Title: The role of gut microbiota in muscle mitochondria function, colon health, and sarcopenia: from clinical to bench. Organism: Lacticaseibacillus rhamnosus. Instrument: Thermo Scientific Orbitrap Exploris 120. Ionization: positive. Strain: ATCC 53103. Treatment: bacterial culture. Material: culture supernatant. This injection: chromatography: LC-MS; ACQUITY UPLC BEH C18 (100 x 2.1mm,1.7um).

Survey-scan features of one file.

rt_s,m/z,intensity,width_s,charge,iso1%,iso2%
274,499.7,1.8e6,4,-,-,-
274,301.2,8.2e5,7,-,-,-
274,602.8,7.0e5,3,1,47,-
274,290.1,6.3e5,5,-,-,-
274,810.7,5.6e5,3,-,-,-
274,424.1,5.4e5,4,-,-,-
275,634.3,5.1e6,4,1,27,-
275,498.7,3.4e6,3,-,-,-
275,634.8,2.9e6,4,-,-,-
275,613.8,2.0e6,4,1,27,-
275,499.2,1.8e6,3,-,-,-
275,630.8,1.6e6,3,-,-,-
275,614.3,1.2e6,4,1,34,-
275,631.3,1.1e6,3,-,-,-
275,831.4,8.9e5,4,1,58,28
275,570.3,8.7e5,4,1,29,-
275,285.7,7.3e5,3,-,-,-
275,845.4,7.1e5,3,1,59,-
275,422.2,6.1e5,3,-,-,-
275,475.3,5.2e5,7,-,-,-
275,783.4,5.7e6,3,1,38,7
275,392.2,5.6e6,3,-,-,-
275,436.2,3.2e6,3,-,-,-
275,669.3,2.3e6,3,1,21,-
275,392.7,2.2e6,3,-,-,-
275,314.7,1.9e6,3,-,-,-
275,628.3,1.7e6,3,-,-,-
275,306.2,1.7e6,3,-,-,-
275,669.8,1.4e6,3,-,-,-
275,448.2,1.1e6,6,-,-,-
275,558.7,9.8e5,4,-,-,-
275,816.4,7.6e5,7,1,76,-
275,315.2,7.1e5,3,-,-,-
275,809.4,5.6e5,3,-,-,-
275,1073.0,5.2e5,3,-,-,-
275,512.2,5.2e5,3,-,-,-
275,1072.5,5.0e5,4,1,48,-
276,903.4,7.8e6,3,1,48,-
276,903.9,6.2e6,3,1,23,-
276,532.3,4.7e6,3,-,-,-
276,427.2,4.7e6,3,-,-,-
276,184.1,4.5e6,7,1,6,-
276,472.2,2.1e6,3,-,-,-
276,852.4,1.5e6,3,1,49,-
276,547.8,1.2e6,3,-,-,-
276,914.9,1.2e6,3,1,24,-
276,870.4,9.1e5,3,-,-,-
276,315.7,8.9e5,3,-,-,-
276,505.7,8.9e5,3,-,-,-
276,913.4,7.7e5,5,-,-,-
276,806.4,7.7e5,3,1,49,-
276,548.3,6.1e5,3,-,-,-
276,824.4,5.3e5,4,1,54,-
276,540.8,5.1e5,5,-,-,-
276,319.2,4.9e5,5,-,-,-
277,419.2,6.0e6,3,-,-,-
277,646.3,1.4e6,3,-,-,-
277,836.4,1.2e6,4,-,-,-
277,785.8,1.1e6,3,1,42,-
277,786.3,1.0e6,3,-,-,-
277,914.4,1.0e6,4,1,52,18
277,869.9,9.0e5,3,1,77,-
277,600.3,7.3e5,3,1,31,-
277,472.7,7.2e5,6,-,-,-
277,646.8,7.0e5,3,-,-,-
277,777.4,6.6e5,5,-,-,-
277,777.0,6.5e5,3,-,-,-
277,821.9,6.2e5,5,1,51,-
277,704.3,6.1e5,4,1,43,-
277,506.2,6.1e5,3,-,-,-
277,822.4,5.7e5,3,-,-,-
277,731.8,1.8e6,3,-,-,-
277,732.3,1.5e6,3,1,25,-
277,742.9,1.3e6,3,-,-,-
277,837.4,1.2e6,3,-,-,-
277,743.4,9.9e5,3,-,-,-
277,836.9,8.9e5,3,-,-,-
277,542.8,7.5e5,2,-,-,-
277,946.5,5.8e5,5,-,-,-
277,503.7,4.8e5,3,-,-,-
278,911.9,5.9e6,3,1,21,-
278,912.4,3.3e6,5,-,-,-
278,451.7,3.1e6,3,-,-,-
278,840.9,2.8e6,3,1,49,-
278,675.3,2.7e6,3,1,48,-
278,919.9,2.6e6,3,1,42,-
278,675.8,2.5e6,3,1,18,-
278,920.4,2.3e6,3,1,23,-
278,841.4,2.2e6,3,1,23,-
278,718.8,2.2e6,3,1,25,-
278,922.4,1.5e6,3,1,53,-
278,719.3,1.4e6,3,-,-,-
278,922.9,1.4e6,3,1,32,23
278,452.2,1.2e6,3,-,-,-
278,943.1,1.2e6,3,1,21,-
278,266.2,1.1e6,5,-,-,-
278,943.5,1.0e6,3,1,17,-
278,471.2,9.7e5,9,-,-,-
278,259.1,7.4e5,9,-,-,-
278,579.8,7.3e5,3,-,-,-
278,693.3,7.3e5,3,1,49,-
278,942.8,6.4e5,3,1,39,-
278,396.2,5.5e5,3,-,-,-
278,943.8,5.0e5,3,-,-,-
279,657.3,4.2e6,3,1,35,-
279,683.8,3.0e6,3,-,-,-
279,333.2,2.2e6,4,1,13,26
279,473.2,1.8e6,4,-,-,-
279,507.7,1.8e6,3,1,41,-
279,684.3,1.8e6,3,-,-,-
279,473.7,9.8e5,4,-,-,-
279,513.7,8.3e5,3,-,-,-
279,770.8,6.8e5,3,1,38,-
279,750.3,6.6e5,3,-,-,-
279,693.9,6.4e5,5,-,-,-
279,895.4,5.5e5,3,-,-,-
279,866.4,5.1e5,2,-,-,-
279,602.3,5.1e5,3,-,-,-
279,878.9,2.8e6,3,1,55,-
279,879.4,2.7e6,3,-,-,-
279,750.9,2.3e6,3,1,37,-
279,751.4,1.9e6,3,1,15,-
279,508.3,1.5e6,4,-,-,-
279,847.9,1.1e6,3,1,49,-
279,848.4,1.0e6,3,1,25,-
279,1027.0,9.0e5,3,-,-,-
279,1026.5,8.5e5,3,1,82,-
279,261.2,7.5e5,5,-,-,-
279,613.3,7.4e5,3,-,-,-
279,635.7,7.2e5,4,-,-,-
279,1018.9,7.2e5,3,1,34,-
279,610.8,6.7e5,4,1,50,-
279,756.3,6.6e5,5,-,-,-
279,945.5,5.0e5,3,-,-,-
280,436.2,3.0e6,3,-,-,-
280,303.2,2.9e6,4,1,14,-
280,950.9,2.3e6,3,1,61,14
280,951.4,1.8e6,3,1,31,-
280,411.7,1.5e6,3,-,-,-
280,871.4,1.1e6,4,1,89,-
280,871.9,9.6e5,4,1,39,-
280,667.3,8.9e5,4,-,-,-
280,872.9,8.8e5,3,-,-,-
280,727.3,8.3e5,3,-,-,-
280,1108.0,8.2e5,3,1,69,-
280,635.3,7.2e5,3,-,-,-
280,667.8,6.2e5,5,-,-,-
280,1046.0,6.2e5,3,-,-,-
280,814.1,6.0e5,5,-,-,-
280,447.7,5.8e5,3,-,-,-
280,814.4,5.5e5,3,-,-,-
281,590.3,7.3e6,3,1,8,-
281,483.7,3.5e6,4,-,-,-
281,994.5,3.0e6,3,1,13,-
281,411.2,2.9e6,5,1,11,-
281,994.8,2.7e6,3,-,-,-
281,819.4,2.6e6,3,1,13,19
281,203.1,2.4e6,7,1,7,-
281,994.2,2.1e6,3,1,74,-
281,819.1,2.0e6,3,1,42,-
281,791.4,1.9e6,3,1,39,-
281,791.9,1.6e6,3,1,17,-
281,819.7,1.6e6,3,-,-,-
281,436.7,1.4e6,4,-,-,-
281,1054.0,1.3e6,3,1,27,-
281,1053.5,1.2e6,3,1,83,-
281,687.0,1.1e6,3,-,-,-
281,691.8,1.1e6,3,-,-,-
281,456.2,1.0e6,3,-,-,-
281,686.7,1.0e6,3,-,-,-
281,1022.5,8.6e5,3,1,37,-
281,692.3,8.4e5,4,-,-,-
281,1022.0,7.6e5,3,1,64,-
281,1108.5,7.5e5,3,1,44,27
281,965.5,6.2e5,4,1,46,-
281,687.3,5.6e5,3,-,-,-
281,1048.8,5.5e5,3,-,-,-
281,1099.5,5.2e5,3,-,-,-
281,727.8,5.0e5,3,-,-,-
281,856.4,4.9e5,5,1,73,-
281,880.4,6.6e6,3,1,51,-
281,880.9,5.9e6,3,1,27,-
281,564.3,1.4e6,3,-,-,-
281,1103.5,9.8e5,3,1,74,-
281,1104.0,9.3e5,3,-,-,-
281,564.8,6.5e5,4,-,-,-
281,729.4,5.9e5,3,-,-,-
281,1048.5,5.5e5,4,-,-,-
281,365.2,5.4e5,4,-,-,-
281,597.8,5.1e5,3,-,-,-
282,748.9,1.0e6,4,-,-,-
282,824.7,5.3e5,3,-,-,-
283,823.4,4.0e6,3,1,34,-
283,823.9,3.0e6,3,1,20,-
283,561.8,3.0e6,3,1,22,-
283,562.3,1.5e6,3,-,-,-
283,568.9,1.3e6,3,-,-,-
283,569.3,1.1e6,3,-,-,-
283,853.4,1.0e6,3,-,-,-
283,852.9,1.0e6,4,1,48,-
283,961.9,7.9e5,3,1,23,-
283,961.4,7.8e5,4,1,63,-
283,517.3,7.6e5,3,-,-,-
283,1032.5,6.3e5,3,1,25,-
283,549.6,6.0e5,3,-,-,-
283,725.0,5.3e5,3,-,-,-
283,1032.0,5.1e5,4,1,55,-
283,724.7,4.9e5,3,-,-,-
283,537.3,4.8e5,4,-,-,-
283,730.3,7.8e6,3,1,10,-
283,730.0,7.1e6,3,-,-,-
283,730.7,4.5e6,3,-,-,-
283,464.7,1.7e6,3,-,-,-
283,1095.0,1.1e6,3,-,-,-
283,1094.5,9.6e5,3,1,69,-
283,680.3,8.8e5,3,-,-,-
283,679.8,8.7e5,3,1,35,-
283,465.2,6.7e5,3,-,-,-
283,427.2,5.5e5,3,-,-,-
284,784.4,2.0e6,3,1,28,-
284,784.0,1.8e6,3,-,-,-
284,784.7,1.3e6,3,-,-,-
284,666.8,9.9e5,3,-,-,-
284,340.2,6.8e5,4,-,-,-
284,514.7,5.9e5,4,-,-,-
284,813.4,5.4e5,5,-,-,-
284,786.0,5.3e5,3,-,-,-
285,133.1,2.1e6,7,-,-,-
285,670.8,2.0e6,3,1,27,-
285,504.2,1.8e6,3,1,17,-
285,671.3,1.3e6,3,-,-,-
285,504.7,1.3e6,3,-,-,-
285,546.3,9.7e5,3,1,27,-
285,291.2,8.8e5,5,-,-,-
285,786.4,8.1e5,3,1,35,-
285,795.8,7.3e5,3,-,-,-
285,869.4,7.1e5,5,1,37,-
285,868.9,6.5e5,5,1,55,-
285,796.3,6.2e5,5,-,-,-
285,942.4,5.4e5,3,-,-,-
285,115.1,5.0e5,9,-,-,-
285,747.9,3.0e6,3,-,-,-
285,748.4,2.2e6,3,-,-,-
285,427.7,1.3e6,3,-,-,-
285,369.7,1.0e6,3,-,-,-
285,954.4,6.1e5,3,-,-,-
285,546.8,6.0e5,3,-,-,-
285,786.9,5.6e5,3,-,-,-
285,953.9,5.5e5,3,-,-,-
285,428.2,5.4e5,3,-,-,-
286,638.3,1.7e6,3,1,32,-
286,653.0,1.5e6,3,-,-,-
286,652.6,1.4e6,3,1,30,-
286,709.4,1.4e6,3,-,-,-
286,638.8,1.3e6,3,-,-,-
286,442.7,1.2e6,4,-,-,-
286,674.8,1.2e6,3,-,-,-
286,709.9,1.2e6,3,-,-,-
286,677.8,1.1e6,3,-,-,-
286,74.1,1.1e6,3,-,-,-
286,1062.5,1.0e6,3,-,-,-
286,738.4,9.7e5,3,1,38,-
286,515.3,9.6e5,3,-,-,-
286,760.0,9.2e5,3,-,-,-
286,675.3,8.5e5,3,-,-,-
286,653.3,7.4e5,3,-,-,-
286,678.3,7.1e5,4,-,-,-
286,759.7,6.1e5,5,-,-,-
286,515.8,6.0e5,3,-,-,-
286,760.4,5.5e5,4,1,63,-
286,838.4,5.1e5,3,-,-,-
287,896.4,1.3e6,4,1,61,-
287,543.6,1.2e6,3,-,-,-
287,896.9,1.2e6,3,-,-,-
287,961.9,5.3e5,3,1,30,-
287,443.2,4.9e5,5,-,-,-
287,713.9,1.9e6,3,1,33,-
287,163.1,1.3e6,5,-,-,-
287,714.4,1.3e6,3,-,-,-
287,543.9,9.2e5,3,-,-,-
287,582.2,8.7e5,3,-,-,-
287,873.4,7.8e5,3,-,-,-
287,508.2,7.5e5,3,-,-,-
287,872.8,6.6e5,5,1,65,-
287,865.4,5.1e5,4,-,-,-
287,604.5,5.0e5,5,-,-,-
288,224.1,1.8e6,6,-,-,-
288,806.1,1.3e6,4,-,-,-
288,254.1,1.1e6,4,-,-,-
288,535.3,9.1e5,4,-,-,-
288,604.8,6.9e5,4,-,-,-
288,594.6,5.4e5,3,-,-,-
288,409.1,5.0e5,3,-,-,-
288,594.3,4.9e5,3,-,-,-
289,158.1,3.9e6,7,-,-,-
289,116.1,3.0e6,12,1,8,-
289,157.1,1.6e6,8,-,-,-
289,523.3,1.4e6,4,1,23,-
289,904.4,1.2e6,3,1,55,16
289,904.9,1.0e6,3,-,-,-
289,805.7,1.0e6,4,-,-,-
289,605.0,9.2e5,3,-,-,-
289,806.4,9.0e5,4,-,-,-
289,697.4,6.3e5,3,1,34,-
289,292.2,6.0e5,7,-,-,-
289,365.7,5.2e5,3,-,-,-
289,349.2,5.4e6,6,1,14,-
289,811.4,2.9e6,4,-,-,-
289,811.1,2.3e6,3,1,36,-
289,811.7,2.1e6,4,-,-,-
289,608.8,1.9e6,4,-,-,-
289,609.1,1.8e6,3,-,-,-
289,608.6,1.3e6,3,1,50,-
289,197.1,1.2e6,7,-,-,-
289,621.3,6.6e5,5,-,-,-
289,371.2,6.5e5,6,-,-,-
289,550.6,4.9e5,3,-,-,-
290,612.8,1.4e6,4,-,-,-
290,816.7,1.3e6,3,-,-,-
290,817.1,1.1e6,3,-,-,-
290,550.3,8.9e5,3,-,-,-
290,816.4,7.1e5,5,1,70,-
290,997.7,6.0e5,3,-,-,-
290,245.1,5.6e5,3,-,-,-
290,435.7,5.1e5,3,-,-,-
291,612.3,9.7e5,4,1,41,-
291,447.9,1.4e6,3,-,-,-
291,448.2,7.9e5,3,-,-,-
293,84.1,3.5e6,5,1,6,-
293,252.1,2.8e6,5,1,9,-
293,314.2,1.3e6,4,-,-,-
293,239.1,7.7e5,5,-,-,-
293,647.0,5.2e5,4,-,-,-
293,335.1,5.1e5,3,-,-,-
293,727.3,4.8e5,3,-,-,-
293,129.1,1.3e6,5,-,-,-
293,467.9,1.1e6,3,-,-,-
294,344.2,2.7e6,5,1,18,-
294,491.8,1.6e6,9,-,-,-
294,374.2,1.1e6,4,1,19,-
294,409.5,1.1e6,3,-,-,-
294,468.2,7.1e5,3,-,-,-
294,363.2,6.9e5,3,-,-,-
294,409.9,6.2e5,3,-,-,-
294,169.1,5.3e5,7,-,-,-
295,492.3,6.8e5,11,-,-,-
295,165.6,1.8e6,5,-,-,-
295,399.2,1.0e6,4,1,22,-
295,498.3,4.8e5,5,-,-,-
296,834.6,4.8e6,3,1,33,-
296,834.9,3.9e6,3,-,-,-
296,835.1,2.9e6,3,-,-,-
296,830.6,1.6e6,3,-,-,-
296,830.9,1.3e6,3,-,-,-
296,497.6,1.2e6,3,-,-,-
296,831.1,1.2e6,3,-,-,-
296,302.2,9.6e5,4,-,-,-
296,830.4,8.8e5,3,-,-,-
296,497.9,7.5e5,5,-,-,-
297,838.6,3.4e6,3,1,12,11
297,838.9,3.4e6,3,1,10,-
297,834.4,2.4e6,3,1,65,-
297,838.4,2.3e6,3,1,23,16
297,839.1,2.3e6,3,1,16,-
297,839.4,1.2e6,3,1,32,-
297,377.2,7.9e5,5,-,-,-
297,875.1,5.0e5,3,-,-,-
297,332.2,5.2e5,5,-,-,-
297,879.1,5.1e5,3,1,26,-
298,379.2,1.2e6,4,1,20,-
300,161.1,1.8e6,5,-,-,-
300,511.3,1.4e6,3,1,22,-
300,256.2,1.4e6,4,1,15,-
300,377.7,5.2e5,3,-,-,-
301,337.2,6.5e6,24,-,-,-
301,556.3,6.5e5,4,-,-,-
301,270.2,6.1e5,3,-,-,-
301,194.1,5.6e5,34,-,-,-
301,349.2,9.6e5,8,1,13,-
301,207.6,6.8e5,3,-,-,-
301,414.2,5.3e5,4,-,-,-
301,341.2,5.0e5,6,-,-,-
302,187.1,5.9e5,3,-,-,-
303,246.2,2.4e6,3,-,-,-
303,338.2,8.6e5,24,-,-,-
303,517.8,7.0e5,5,-,-,-
303,518.3,5.4e5,5,-,-,-
303,356.7,4.7e6,4,-,-,-
305,179.1,1.2e6,4,-,-,-
305,577.8,1.0e6,3,1,17,-
305,277.7,1.0e6,4,-,-,-
305,264.2,4.9e5,7,-,-,-
306,398.7,3.9e6,3,-,-,-
306,393.2,6.3e5,3,-,-,-
306,830.4,5.2e5,3,-,-,-
306,229.1,4.9e5,5,-,-,-
307,437.7,5.3e5,3,1,21,-
308,369.2,1.6e6,5,1,20,-
308,249.2,5.6e5,5,-,-,-
309,294.2,4.5e6,24,-,-,-
